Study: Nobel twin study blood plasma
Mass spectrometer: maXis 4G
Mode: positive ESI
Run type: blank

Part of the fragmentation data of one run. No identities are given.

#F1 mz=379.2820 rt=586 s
116.0682|12.3
126.0649|12.3
137.1002|10.6
177.1697|10.6
184.0741|21.6
192.9971|12.3
197.2318|10.0
221.1141|6.5
223.0118|10.0
323.8019|12.6
333.7087|5.8
346.1734|8.1
377.1293|10.6
377.1737|16.8
377.3264|15.5
379.2802|100.0

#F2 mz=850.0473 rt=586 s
83.0214|9.5
146.9782|12.1
147.9962|10.1
184.0725|68.0
236.9552|8.9
275.9647|11.5
277.9661|14.5
281.9561|10.3
293.9857|9.3
411.9481|9.9
436.3020|8.9
504.3538|17.3
505.3470|13.9
543.9626|12.9
551.2998|10.5
675.9923|11.1
723.4938|12.9
807.9255|10.7
808.0034|100.0
808.9674|15.7
809.0139|19.7
846.6556|9.9

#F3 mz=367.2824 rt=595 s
95.0823|6.6
98.9819|9.5
138.8802|7.4
142.9763|10.6
156.9972|6.9
162.9475|10.8
184.0389|11.1
184.0714|8.5
204.8730|8.7
204.9980|8.2
222.9418|14.8
230.0305|7.4
244.1561|9.0
247.1611|9.0
254.8034|6.9
262.2482|14.6
297.0981|8.5
323.9052|10.6
345.2786|10.8
365.1406|7.4
365.1913|10.8
367.2805|100.0

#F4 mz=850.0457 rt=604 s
124.9995|18.1
131.8550|7.7
164.9595|7.7
184.0719|58.7
196.1033|8.3
225.1454|10.0
227.0061|7.5
227.9263|8.1
246.8996|7.5
277.9612|12.8
297.9300|10.8
358.0129|7.9
401.1826|10.6
416.4163|8.1
504.3381|10.4
524.2720|8.1
562.2554|11.6
584.9744|8.1
762.0333|9.0
808.0016|100.0
809.0002|19.8
850.0571|27.9

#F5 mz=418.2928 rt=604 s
86.0969|5.5
91.0208|6.9
118.9931|4.8
134.1094|8.8
142.9992|6.9
192.1715|5.9
197.0730|5.7
231.0191|5.9
242.9101|6.7
269.9192|6.5
280.0105|9.7
302.8026|5.3
309.8056|5.9
314.2090|7.2
331.2160|16.0
371.1467|7.8
374.8237|6.3
383.2038|6.9
393.2132|5.9
400.4128|6.1
416.2682|5.1
418.2930|100.0

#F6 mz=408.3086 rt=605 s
80.9490|8.6
81.0174|69.2
86.0941|8.6
94.0257|21.1
113.0088|10.1
123.0612|7.3
137.0759|12.5
138.0525|7.4
150.0892|11.1
180.1037|10.5
184.0719|16.1
207.1561|9.4
220.1633|9.6
221.1742|59.6
236.1604|41.9
250.1771|100.0
251.1794|13.1
262.2582|11.2
264.2660|8.8
266.1727|48.5
362.3026|16.4
406.2918|13.6

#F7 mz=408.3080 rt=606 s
81.0174|71.3
94.0265|31.7
122.0553|5.1
136.0751|9.6
150.0847|5.3
151.0971|8.8
184.0738|34.7
206.1506|13.1
220.1677|5.8
221.1725|27.9
222.1823|9.3
236.1629|53.1
237.1655|5.4
248.1591|6.9
249.1722|6.2
250.1752|100.0
251.1832|17.1
264.2703|8.9
266.1725|33.3
362.3026|8.3
363.3118|8.5
406.2975|16.6

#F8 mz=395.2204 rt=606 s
140.9852|20.0
158.9972|17.0
169.0266|13.1
173.0106|22.9
174.9900|46.5
176.9850|14.8
184.0742|44.1
184.9852|13.3
187.0288|13.8
189.0064|23.4
199.0266|14.5
213.0425|17.7
314.1783|16.3
315.1621|20.8
331.1774|45.4
349.1891|45.9
351.1759|20.0
354.1986|17.2
367.2014|56.4
369.1920|38.0
372.2044|100.0
395.2203|14.3

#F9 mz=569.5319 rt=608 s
117.0422|9.2
123.0776|9.9
131.0878|13.3
135.0819|15.7
138.0557|7.7
181.0908|12.3
213.0494|9.9
255.9953|9.4
259.0390|8.0
273.0961|10.9
318.2514|9.4
323.1912|8.5
333.1799|8.5
336.2226|8.0
412.8037|7.7
419.2248|10.9
419.2642|10.1
426.2942|8.9
431.2312|7.7
439.2910|8.7
442.3103|8.2
569.5296|100.0

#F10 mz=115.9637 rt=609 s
115.0872|10.0
115.5689|8.7
115.9623|100.0
116.0704|34.2

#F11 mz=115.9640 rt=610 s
92.9462|18.5
115.9631|100.0

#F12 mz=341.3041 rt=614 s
76.8832|6.3
81.0679|6.1
85.0655|6.1
85.0963|7.2
86.0997|7.8
95.0886|7.4
109.1015|4.6
111.0466|5.3
111.1175|3.6
157.0314|5.3
169.0821|7.4
177.1663|7.0
198.9690|5.1
265.2540|5.7
281.1391|7.0
284.3002|5.1
289.0075|5.9
316.6933|7.2
338.8254|3.4
339.0920|7.0
339.2864|6.9
341.3075|100.0

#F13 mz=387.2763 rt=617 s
81.0687|10.6
83.0881|8.6
85.1011|19.8
109.0996|9.3
137.0580|8.3
148.9763|12.9
150.9705|9.9
172.9882|10.4
184.0766|22.1
208.9940|14.5
210.9865|10.6
231.1510|8.6
241.0216|29.3
243.0127|17.6
254.1466|100.0
255.1437|21.4
262.2487|8.6
267.2675|14.5
268.2872|8.4
339.3393|11.3
385.1642|11.7
387.2730|69.8

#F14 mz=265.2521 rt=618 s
83.0527|5.5
93.0690|4.4
95.0841|5.3
97.1037|10.5
107.0825|4.6
109.0998|5.1
111.1181|4.4
135.1117|5.4
139.1109|10.8
149.1340|4.2
167.1814|5.1
177.1638|10.1
182.1983|4.6
201.1543|6.6
202.8915|5.0
204.0774|5.4
208.9200|5.9
213.0564|5.3
223.1374|4.8
247.2442|8.0
247.9853|5.0
265.2539|100.0

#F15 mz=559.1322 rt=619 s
86.0942|4.6
180.1024|5.1
182.0791|4.5
184.0760|16.0
267.0063|6.9
281.0723|4.5
285.0085|6.0
299.0689|6.5
318.1466|6.3
325.1197|4.4
339.2368|4.0
357.0635|6.8
375.0855|5.1
411.2907|5.0
420.3456|4.6
431.0215|4.4
478.3110|5.6
511.3762|4.4
518.2285|5.6
525.3306|5.1
557.4117|10.1
559.1349|100.0

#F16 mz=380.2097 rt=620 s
132.9929|8.8
140.9853|12.9
141.0169|9.9
152.9958|16.2
154.9911|15.3
170.9959|12.7
172.9887|16.2
181.0510|10.9
185.0108|22.4
191.0020|8.8
197.0641|14.0
199.0253|15.3
203.0231|28.2
215.0360|16.2
239.0640|10.6
255.1012|9.9
339.1842|57.3
341.1817|14.4
357.1510|10.8
357.1926|100.0
358.2056|14.9
359.1880|49.4

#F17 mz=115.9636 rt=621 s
92.9477|18.1
115.9640|100.0

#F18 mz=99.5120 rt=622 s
78.9977|29.9
83.9950|28.3
87.9708|8.2
88.0031|100.0
88.0926|9.3
89.0000|17.5
93.0009|11.9
97.0093|90.7
97.9558|16.0
98.0034|35.6

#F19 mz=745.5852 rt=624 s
124.9996|9.4
184.0735|100.0
185.0784|7.1
233.0333|6.4
341.3064|20.8
359.3166|9.9
381.2979|53.2
382.3028|92.7
383.3041|83.4
384.3094|21.1
385.7749|6.1
387.2748|62.6
387.7767|18.7
388.2739|37.4
388.7762|8.7
433.2458|16.3
435.2447|8.6
566.4277|16.3
566.9299|15.0
567.4318|12.2
567.9284|10.6
568.4278|5.9

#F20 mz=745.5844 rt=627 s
95.0840|6.1
124.9983|5.3
184.0735|100.0
185.0766|5.8
341.3054|17.6
342.3102|4.4
359.3171|12.0
381.3000|40.0
382.3025|44.0
383.3038|44.1
384.3104|9.2
387.2766|46.7
387.7772|18.2
388.2754|26.3
388.7709|12.1
389.2764|8.1
433.2437|6.1
435.2515|4.5
489.2754|6.2
566.4324|13.8
566.9291|9.1
567.4274|10.5

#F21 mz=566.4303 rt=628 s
147.0064|15.3
170.9948|12.3
183.2099|16.3
201.0398|13.8
205.0387|13.5
241.0170|19.3
249.0493|12.9
254.1447|29.4
267.2688|36.8
310.3023|17.8
341.3063|59.5
387.2795|57.7
387.7767|69.0
388.2776|100.0
388.7737|17.5
389.2810|40.8
433.2425|18.1
435.2406|19.6
510.2793|16.9
546.7952|12.6
549.4501|22.4
564.4322|22.1

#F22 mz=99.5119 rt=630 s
77.8834|12.0
78.9942|11.4
83.9971|13.6
88.0032|100.0
97.0092|83.6
98.0074|10.2

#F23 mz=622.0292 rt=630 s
123.9952|4.8
137.1049|3.5
161.1418|3.2
166.1249|3.2
186.9642|4.8
225.0396|3.2
225.9382|3.5
227.9163|4.2
232.9223|5.1
309.2347|3.4
331.9418|3.4
381.3016|3.5
393.9734|4.1
415.9641|4.5
455.9857|3.5
475.9903|3.4
487.6561|3.7
540.0089|13.7
541.0043|4.0
618.4894|3.9
618.8404|3.3
622.0292|100.0

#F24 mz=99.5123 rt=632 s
79.0003|30.5
79.0173|13.3
86.9405|9.3
88.0049|100.0
88.9984|15.8
92.9998|19.0
97.0092|89.6
98.0012|11.1

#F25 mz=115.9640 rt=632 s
93.9600|5.3
115.9637|100.0

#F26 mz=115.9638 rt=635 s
102.9435|5.2
115.9638|100.0

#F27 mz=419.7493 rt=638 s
86.0957|60.8
122.9775|46.2
148.9917|29.2
160.9934|24.1
163.0085|34.7
181.0219|25.1
184.0757|67.3
192.0023|36.2
194.9937|28.6
211.0348|34.7
231.0294|32.7
231.1094|24.6
239.0553|31.7
265.0674|24.6
283.2689|47.7
288.1281|24.1
307.0938|26.1
358.1609|54.8
361.1687|100.0
362.1659|30.7
364.1721|27.1
385.3603|25.6

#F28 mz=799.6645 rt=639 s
86.0957|4.0
125.0005|6.5
146.9827|6.7
184.0735|100.0
185.0732|3.0
186.0759|2.4
489.2383|2.2
599.5075|3.8
621.4877|5.7
745.4899|2.8
780.5561|4.6
782.5654|2.1
796.6211|8.2
797.6322|5.3
799.6617|11.6

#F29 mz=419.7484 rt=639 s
86.0962|52.8
131.0023|47.2
142.9784|45.8
163.0105|53.5
165.0195|48.6
167.0039|43.7
184.0716|51.4
187.9860|36.6
191.0012|40.1
205.0152|43.0
215.0155|41.6
219.0300|42.3
231.0353|42.3
265.0585|63.4
293.1314|35.9
339.1568|34.5
354.2053|36.6
357.2021|45.8
361.1732|100.0
366.9120|39.4
409.8090|42.3
411.3081|47.2

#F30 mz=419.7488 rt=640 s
86.0930|21.1
124.0373|16.3
125.0017|33.9
146.9826|15.9
163.0144|18.0
165.0193|17.7
171.0304|16.6
179.0121|24.6
184.0733|100.0
185.0089|26.6
205.0252|22.8
221.0349|21.8
229.0386|22.1
233.0837|15.9
267.0672|20.1
269.0401|20.8
270.0241|16.6
337.1702|18.7
351.6990|19.7
361.1663|56.4
362.1672|21.4
367.2048|28.7

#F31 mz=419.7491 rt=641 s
85.0996|14.0
86.0973|35.9
130.9984|21.1
154.9755|16.3
154.9995|16.6
156.9607|13.4
163.0145|19.0
170.9989|13.6
184.0730|100.0
189.0015|31.8
191.0359|18.1
196.0301|15.4
206.0597|19.0
229.0298|13.6
249.0452|20.5
263.0547|21.7
265.0817|14.0
292.0877|14.5
358.1739|18.7
361.1681|49.9
374.2385|13.6
412.8027|16.3

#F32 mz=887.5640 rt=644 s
91.0529|9.4
111.1187|12.3
146.9798|8.6
155.0094|9.0
184.0720|44.5
235.1272|9.8
267.2729|12.3
283.0179|11.7
283.9983|11.7
305.9817|29.5
341.3068|52.3
364.3554|9.4
478.3342|9.8
506.3481|9.2
625.5272|31.6
627.5388|100.0
628.5391|46.7
629.5486|34.6
630.5559|8.8
883.5170|8.8
884.5079|24.6
884.5961|11.3

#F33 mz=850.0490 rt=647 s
125.0081|7.2
135.1179|6.3
143.8558|7.7
166.0599|6.3
184.0736|100.0
239.1262|6.8
248.9114|7.4
291.9402|6.5
305.9871|16.4
461.9052|6.6
479.3354|6.3
486.9810|6.3
504.3466|9.3
600.5060|6.5
675.9819|10.8
694.0156|6.5
737.4393|7.1
807.9944|59.3
809.0175|7.7
845.6188|6.5
846.5804|11.4
850.0519|21.3

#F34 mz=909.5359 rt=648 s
91.0546|10.4
184.0763|28.9
242.9155|10.6
282.9567|9.1
283.0242|51.4
283.9989|12.1
285.0061|11.0
289.9848|10.8
305.9803|100.0
376.0193|9.3
429.0921|11.4
561.3265|10.4
589.5414|10.4
627.5461|11.7
655.5676|9.7
754.5200|9.5
905.4818|13.4
906.4680|9.9
906.5035|9.7
907.4903|21.8
907.5547|12.5
909.5381|35.9

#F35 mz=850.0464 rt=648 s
146.9794|9.6
173.9939|5.9
184.0735|90.5
223.9297|11.1
247.9350|6.5
248.9145|14.2
299.9294|7.8
326.0063|6.6
525.0212|8.0
543.9631|6.8
563.9628|7.5
577.5434|5.7
782.5726|11.1
807.9100|6.0
807.9962|100.0
808.9966|21.6
846.4789|5.7
846.5662|6.0
846.6338|8.8
847.5632|7.8
847.6489|7.9
850.0496|12.2

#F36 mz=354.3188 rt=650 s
75.0270|15.6
117.0703|19.2
118.0820|15.2
122.0658|13.6
129.0721|10.8
139.0809|14.8
148.0897|14.0
155.1048|17.6
165.0907|13.6
184.0769|15.2
194.0834|12.4
231.1367|16.4
280.1298|11.2
283.1706|13.2
313.1959|13.2
313.2902|20.0
314.2976|26.0
329.1645|12.8
330.1057|14.4
331.3023|100.0
332.3023|19.6
354.3203|68.0

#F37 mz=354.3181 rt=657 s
77.0019|13.7
85.1008|19.6
95.0179|14.5
113.0805|18.8
135.0837|11.8
157.0208|11.0
173.9797|11.4
177.0545|13.3
215.1843|14.5
230.1397|27.1
231.1341|13.3
233.1587|12.9
237.1062|24.7
239.1211|17.3
294.1298|15.3
313.2853|11.8
329.1911|17.7
331.3029|100.0
332.3116|20.8
349.2757|13.3
349.3180|11.8
352.1310|22.7

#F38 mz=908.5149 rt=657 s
86.0951|13.8
184.0741|31.2
199.1443|9.6
253.0390|9.0
267.0064|13.6
279.0374|11.4
283.0208|57.5
283.0782|9.0
283.9970|14.7
288.9844|9.4
305.9811|100.0
306.9835|25.9
336.3254|8.8
477.3121|9.2
503.2645|9.9
521.2021|18.6
578.5182|11.8
649.5038|9.4
904.4861|15.8
905.5026|12.7
906.5020|9.2
908.5242|65.1

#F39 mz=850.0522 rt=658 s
125.0002|9.3
184.0743|100.0
185.0833|4.3
213.9013|5.2
233.1441|5.0
236.9548|6.1
238.9533|4.6
248.9135|8.0
268.0088|4.7
294.9897|4.5
299.9245|5.3
305.9711|5.0
339.9351|5.0
449.3232|4.4
543.9666|9.0
564.9248|6.2
603.5187|4.9
675.9705|4.3
804.4518|4.7
808.0024|42.5
809.0079|8.7
850.0506|4.6

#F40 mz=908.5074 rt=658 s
86.0966|11.7
110.1052|6.9
119.0871|9.6
146.9820|22.3
184.0746|27.1
221.9477|9.5
263.8575|6.9
283.0136|40.4
284.0026|17.1
286.0062|6.8
303.9869|14.7
305.9796|100.0
306.9825|29.3
310.1421|7.4
361.2699|6.8
604.5289|9.5
717.7079|7.3
789.0330|7.1
847.5018|7.1
905.4777|9.1
906.5458|7.3
908.5139|67.5

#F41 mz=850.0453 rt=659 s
104.1059|10.5
108.0930|8.5
175.9988|5.6
184.0720|100.0
185.0764|17.3
228.9065|10.5
229.9233|7.6
245.9391|9.0
297.9305|6.2
489.0534|5.7
504.3459|11.4
603.5271|8.1
650.8876|7.2
658.2308|5.9
675.9943|12.6
807.3822|6.0
808.0064|73.8
809.0117|19.3
810.0010|5.9
846.6230|6.2
847.6019|6.6
850.0391|17.7

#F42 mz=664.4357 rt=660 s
133.0889|12.7
151.1135|9.4
158.9643|11.0
167.1808|13.0
184.0763|14.3
187.1104|8.8
209.1221|9.1
254.2942|12.1
311.1123|10.2
327.0859|12.7
352.6657|7.7
409.7221|14.9
426.9693|9.6
448.6877|13.5
495.2633|12.1
575.1549|9.1
588.5110|9.6
618.3833|8.3
653.9417|9.9
661.4945|12.4
662.4974|8.3
664.4380|100.0

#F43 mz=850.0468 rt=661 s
97.1021|8.1
104.1033|5.7
124.9998|7.1
146.9875|6.0
184.0723|100.0
185.0822|7.4
185.9479|10.3
227.9266|13.5
299.1019|5.7
348.9711|8.1
359.9426|6.8
415.2203|5.9
461.9115|6.0
478.3379|7.6
575.5046|7.3
577.5247|5.6
583.0629|5.7
675.9704|10.1
808.0037|60.8
847.6282|6.3
848.4357|5.7
850.0521|19.1

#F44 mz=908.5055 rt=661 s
97.0661|5.6
103.0134|5.9
104.1074|19.0
124.0900|6.9
163.0184|7.4
174.9236|5.6
184.0725|9.3
203.1387|6.0
266.9973|8.6
283.0171|13.1
283.9789|5.9
303.9844|8.7
305.9793|100.0
306.9814|6.8
339.1549|7.7
427.7105|5.9
782.5660|10.2
859.6017|9.8
904.4783|9.8
905.4720|9.8
906.4852|5.7
908.5029|37.5

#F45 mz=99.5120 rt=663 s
79.0013|16.6
85.9458|8.3
88.0048|80.0
89.0020|25.7
97.0103|100.0
98.0025|23.8

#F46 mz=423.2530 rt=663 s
131.0016|29.7
148.9877|27.0
158.9958|74.5
160.9935|44.4
173.0095|96.5
174.9917|62.5
181.0267|33.6
181.0507|28.2
184.9853|34.0
185.0107|29.7
189.0173|43.2
337.1587|28.6
341.1993|67.2
359.2125|90.7
360.2194|32.1
361.2133|29.0
377.2244|90.3
379.2208|86.5
395.2343|100.0
397.2144|43.6
399.2222|29.3
400.2354|92.3

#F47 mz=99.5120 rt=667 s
76.0183|16.1
84.9436|10.2
88.0018|38.5
89.0019|21.9
97.0093|100.0
97.0336|18.5
98.0069|70.3

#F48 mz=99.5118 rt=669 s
78.9981|20.1
83.9329|3.3
83.9972|13.5
88.0035|100.0
88.9998|34.2
93.0006|11.4
96.9438|15.3
97.0081|97.9
98.0079|30.9

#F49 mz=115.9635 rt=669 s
92.9468|5.3
115.9642|100.0

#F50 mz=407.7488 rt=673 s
86.0971|30.0
124.9993|23.9
140.9839|12.9
163.0048|13.1
170.9948|14.3
179.0340|9.5
181.0270|13.3
184.0722|58.2
189.0053|28.2
191.0047|16.9
197.0145|10.7
199.0021|10.4
203.0228|11.2
226.0509|16.1
264.2744|21.7
283.2634|18.2
334.1700|14.8
337.1653|100.0
338.1718|32.4
339.1674|23.9
340.1641|11.1
352.1899|9.7

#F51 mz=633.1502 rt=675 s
85.1006|8.2
173.0177|6.9
204.0446|5.9
223.0271|5.5
224.0670|6.4
225.0376|11.1
225.0592|8.6
228.2033|6.4
283.0384|4.9
301.0562|12.9
318.0966|6.0
356.0662|5.4
359.0319|5.9
371.1788|5.5
373.0818|8.6
373.1127|5.5
433.0923|5.7
446.1145|6.9
577.5769|5.7
630.5150|5.5
631.5651|8.4
633.1472|100.0

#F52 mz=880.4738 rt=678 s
86.0960|11.7
102.0895|5.9
104.1057|14.8
163.1085|6.5
184.0725|87.3
185.0762|10.4
226.0117|6.6
246.9079|6.2
257.1489|5.8
283.9957|7.9
303.9872|9.2
305.9776|100.0
306.9807|7.2
307.9939|10.1
463.8995|6.3
506.3650|5.8
780.5436|6.5
876.5665|9.1
876.6672|6.5
878.4846|7.6
878.6993|13.4
880.4776|74.7

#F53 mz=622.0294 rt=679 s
86.0991|5.3
164.9558|3.1
186.9673|7.3
195.9992|3.5
196.9193|3.3
212.9045|3.1
215.0730|4.4
247.9317|9.2
249.0247|4.8
262.1493|3.2
287.9527|5.1
331.9550|5.6
391.9704|4.9
393.9614|3.3
393.9886|3.1
455.9866|4.7
477.9811|4.8
540.0029|15.0
541.0082|4.4
577.4356|3.3
620.4851|6.9
622.0278|100.0

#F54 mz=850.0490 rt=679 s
104.1046|11.1
124.9996|4.0
146.9837|12.6
184.0731|100.0
185.0779|4.6
245.9259|4.9
253.8907|3.9
274.9787|4.6
401.8724|5.5
478.3268|4.6
492.9690|4.1
502.3214|5.7
504.3336|4.1
575.5033|8.3
603.5324|4.6
604.5477|5.1
758.5829|5.2
780.5484|10.3
808.0030|44.8
809.0005|8.6
846.6321|10.2
850.0412|13.2

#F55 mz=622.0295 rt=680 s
125.9903|5.6
155.1077|2.9
187.1429|3.4
226.9162|4.3
232.9264|3.0
248.0012|3.4
248.1264|3.2
267.9370|3.0
274.9392|5.7
333.9475|4.1
335.1504|3.5
371.9590|3.1
393.9367|3.7
440.7649|4.1
475.9987|3.6
477.9948|6.0
540.0027|17.2
559.0049|3.0
589.5301|4.5
618.4795|5.0
619.4843|4.4
622.0280|100.0

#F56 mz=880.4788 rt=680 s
86.0991|5.2
124.0847|5.1
124.9959|7.1
146.9810|8.2
163.0191|8.7
184.0288|5.4
184.0723|100.0
246.9001|14.8
277.9691|9.3
283.0191|4.8
295.9764|5.8
303.9884|5.8
305.9826|76.3
306.9778|19.2
313.1508|6.4
337.2835|5.4
459.5378|4.8
502.3368|6.0
843.9997|10.0
878.4896|4.9
878.6984|14.3
880.4798|31.0

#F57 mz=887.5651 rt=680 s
93.0652|25.4
95.0873|14.5
109.0982|12.0
165.1245|13.1
184.0721|57.3
203.1768|26.2
267.9980|21.9
283.9924|25.1
341.3009|27.9
502.3210|15.4
503.3542|18.8
575.5018|32.8
604.5434|14.5
618.2558|13.7
627.5350|100.0
628.5384|72.7
629.5443|29.6
664.9484|13.4
786.6179|16.2
787.6105|19.7
871.5690|15.4
884.4926|16.0

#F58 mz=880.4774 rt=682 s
85.0996|7.5
102.0914|8.0
104.1039|10.6
125.0918|7.1
146.9873|6.8
158.1091|7.5
176.0341|6.8
184.0731|100.0
246.9055|9.8
305.9791|82.3
306.9775|25.0
419.2345|7.0
502.3340|13.3
503.3371|9.1
506.3577|11.8
518.3347|9.5
759.5391|7.1
823.5558|7.3
876.6763|7.3
878.5141|12.4
878.6818|17.1
880.4767|53.9

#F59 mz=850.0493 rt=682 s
125.0013|12.2
133.0818|5.9
146.9843|18.9
175.9891|5.6
184.0727|100.0
185.0765|8.1
236.9606|5.6
239.2380|6.4
297.9387|8.1
423.1408|5.5
439.9083|6.1
502.3264|16.2
549.2477|6.5
563.9561|10.6
575.5051|6.2
583.9843|5.3
603.5303|10.2
758.5844|6.9
780.5551|20.2
807.9984|55.0
808.9902|14.5
846.6613|7.8

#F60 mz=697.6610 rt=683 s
86.0955|3.7
125.0005|3.9
184.0739|100.0
185.0785|3.8
360.3251|30.3
361.3246|5.0

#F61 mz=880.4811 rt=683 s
102.0878|16.3
104.1081|8.9
146.9815|19.0
184.0731|83.6
185.0791|26.4
206.9109|9.6
208.9339|16.6
267.0087|9.9
283.9987|29.6
303.9799|11.1
305.9789|100.0
306.9788|28.1
313.9904|9.6
502.3246|17.8
523.2208|9.6
625.5188|16.6
627.5310|14.7
859.4800|9.4
876.6637|10.3
878.5016|17.8
878.6885|16.1
880.4787|87.7

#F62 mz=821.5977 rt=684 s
86.0971|7.7
124.9981|4.3
146.9816|2.3
184.0358|2.7
184.0733|100.0
185.0779|6.7
503.3446|2.9
593.5453|2.1
784.6022|2.6
800.5938|5.4
804.5590|4.6
806.5638|2.7
817.6570|3.9
818.5781|6.6
818.6111|7.4
819.5278|2.9
819.5964|3.6
821.5967|22.2

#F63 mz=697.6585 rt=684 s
86.0961|3.6
124.9997|5.4
184.0738|100.0
185.0778|6.2
360.3242|43.7
361.3281|9.7
